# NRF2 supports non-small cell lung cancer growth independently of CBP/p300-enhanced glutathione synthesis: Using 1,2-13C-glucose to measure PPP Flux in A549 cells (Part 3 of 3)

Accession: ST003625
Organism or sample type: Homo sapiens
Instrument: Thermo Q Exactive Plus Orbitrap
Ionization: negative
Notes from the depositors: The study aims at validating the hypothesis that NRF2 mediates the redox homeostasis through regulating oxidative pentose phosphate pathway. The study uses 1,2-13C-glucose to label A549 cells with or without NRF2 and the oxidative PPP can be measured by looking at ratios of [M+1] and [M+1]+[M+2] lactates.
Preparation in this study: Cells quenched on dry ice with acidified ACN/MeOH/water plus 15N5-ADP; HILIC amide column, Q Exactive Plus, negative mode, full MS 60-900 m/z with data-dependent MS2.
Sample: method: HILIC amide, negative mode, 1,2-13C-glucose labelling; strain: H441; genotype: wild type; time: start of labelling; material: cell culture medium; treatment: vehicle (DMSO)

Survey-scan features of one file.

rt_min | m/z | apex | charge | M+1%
4.95 | 125.899 | 2.7e5 | - | -
4.95 | 126.055 | 5.9e4 | - | -
4.95 | 288.291 | 1.3e5 | - | -
4.95 | 137.026 | 6.1e4 | - | -
4.96 | 114.935 | 1.0e6 | - | -
4.96 | 94.979 | 1.0e6 | - | -
4.96 | 154.946 | 7.5e5 | - | -
4.96 | 169.876 | 2.0e5 | - | -
4.96 | 249.100 | 9.4e4 | - | -
4.96 | 217.106 | 6.5e4 | - | -
4.96 | 286.912 | 2.2e5 | - | -
4.96 | 252.978 | 8.6e4 | - | -
4.96 | 116.968 | 6.5e4 | - | -
4.96 | 379.065 | 6.9e4 | - | -
4.96 | 141.010 | 6.4e4 | - | -
4.96 | 85.003 | 5.8e4 | - | -
4.96 | 376.390 | 5.7e4 | - | -
4.97 | 279.997 | 8.2e4 | - | -
4.97 | 371.058 | 7.8e4 | - | -
4.97 | 141.010 | 6.4e4 | - | -
4.98 | 307.957 | 7.0e4 | - | -
4.98 | 372.320 | 5.9e4 | - | -
4.99 | 511.090 | 1.8e5 | - | -
4.99 | 217.011 | 9.3e4 | - | -
4.99 | 297.243 | 5.9e4 | - | -
5.00 | 143.034 | 6.2e4 | - | -
5.00 | 60.001 | 1.6e5 | - | -
5.01 | 136.990 | 3.9e5 | - | -
5.01 | 169.876 | 2.1e5 | - | -
5.01 | 379.065 | 7.2e4 | - | -
5.01 | 141.021 | 6.6e4 | - | -
5.02 | 295.920 | 1.1e5 | - | -
5.02 | 267.036 | 5.7e4 | - | -
5.02 | 61.019 | 1.5e5 | - | -
5.03 | 283.788 | 5.7e4 | - | -
5.03 | 161.045 | 6.8e4 | - | -
5.03 | 61.032 | 6.1e4 | - | -
5.04 | 249.100 | 8.4e4 | - | -
5.04 | 155.064 | 7.3e4 | - | -
5.04 | 141.070 | 6.6e4 | - | -
5.04 | 125.899 | 2.8e5 | - | -
5.04 | 311.169 | 1.5e5 | - | -
5.04 | 155.007 | 7.0e4 | - | -
5.04 | 505.088 | 5.9e4 | - | -
5.05 | 383.066 | 2.5e5 | - | -
5.05 | 511.091 | 2.0e5 | 3 | 76
5.05 | 137.026 | 7.9e4 | - | -
5.05 | 364.046 | 6.6e4 | - | -
5.05 | 169.876 | 1.8e5 | - | -
5.05 | 388.813 | 1.4e5 | - | -
5.05 | 325.184 | 1.2e5 | - | -
5.05 | 248.847 | 9.5e4 | - | -
5.05 | 284.919 | 7.8e4 | - | -
5.05 | 169.086 | 7.4e4 | - | -
5.05 | 165.021 | 6.9e4 | - | -
5.05 | 141.010 | 6.8e4 | - | -
5.05 | 178.842 | 6.3e4 | - | -
5.06 | 288.909 | 1.1e5 | - | -
5.06 | 518.418 | 6.4e4 | - | -
5.07 | 155.008 | 7.1e4 | - | -
5.07 | 362.733 | 5.8e4 | - | -
5.08 | 407.081 | 7.4e4 | - | -
5.08 | 82.040 | 6.6e4 | - | -
5.08 | 217.106 | 6.2e4 | - | -
5.08 | 116.933 | 4.8e5 | - | -
5.08 | 383.317 | 2.5e5 | - | -
5.08 | 141.070 | 6.5e4 | - | -
5.08 | 130.930 | 6.4e4 | - | -
5.09 | 155.063 | 7.7e4 | - | -
5.09 | 339.327 | 5.9e4 | - | -
5.09 | 267.233 | 5.7e4 | - | -
5.09 | 391.908 | 2.0e5 | - | -
5.09 | 383.818 | 1.2e5 | - | -
5.09 | 116.968 | 6.1e4 | - | -
5.10 | 222.968 | 8.2e4 | - | -
5.11 | 123.901 | 7.6e5 | - | -
5.11 | 61.019 | 1.1e5 | - | -
5.11 | 125.899 | 3.0e5 | - | -
5.11 | 217.011 | 1.3e5 | - | -
5.11 | 216.992 | 7.7e4 | - | -
5.11 | 181.013 | 7.1e4 | - | -
5.11 | 309.171 | 5.9e4 | - | -
5.11 | 199.097 | 5.8e4 | - | -
5.11 | 248.847 | 8.1e4 | - | -
5.11 | 175.042 | 6.2e4 | - | -
5.12 | 169.876 | 1.7e5 | - | -
5.12 | 518.418 | 6.0e4 | - | -
5.12 | 140.962 | 6.7e4 | - | -
5.12 | 332.028 | 5.8e4 | - | -
5.12 | 216.900 | 5.7e4 | - | -
5.13 | 384.097 | 6.5e4 | - | -
5.13 | 117.927 | 9.0e5 | - | -
5.13 | 292.891 | 1.2e5 | - | -
5.14 | 250.981 | 2.3e5 | - | -
5.14 | 120.021 | 2.1e5 | - | -
5.14 | 169.876 | 1.6e5 | - | -
5.15 | 169.992 | 6.1e4 | - | -
5.15 | 137.026 | 6.0e4 | - | -
5.15 | 95.951 | 3.4e5 | - | -
5.15 | 314.930 | 2.8e5 | - | -
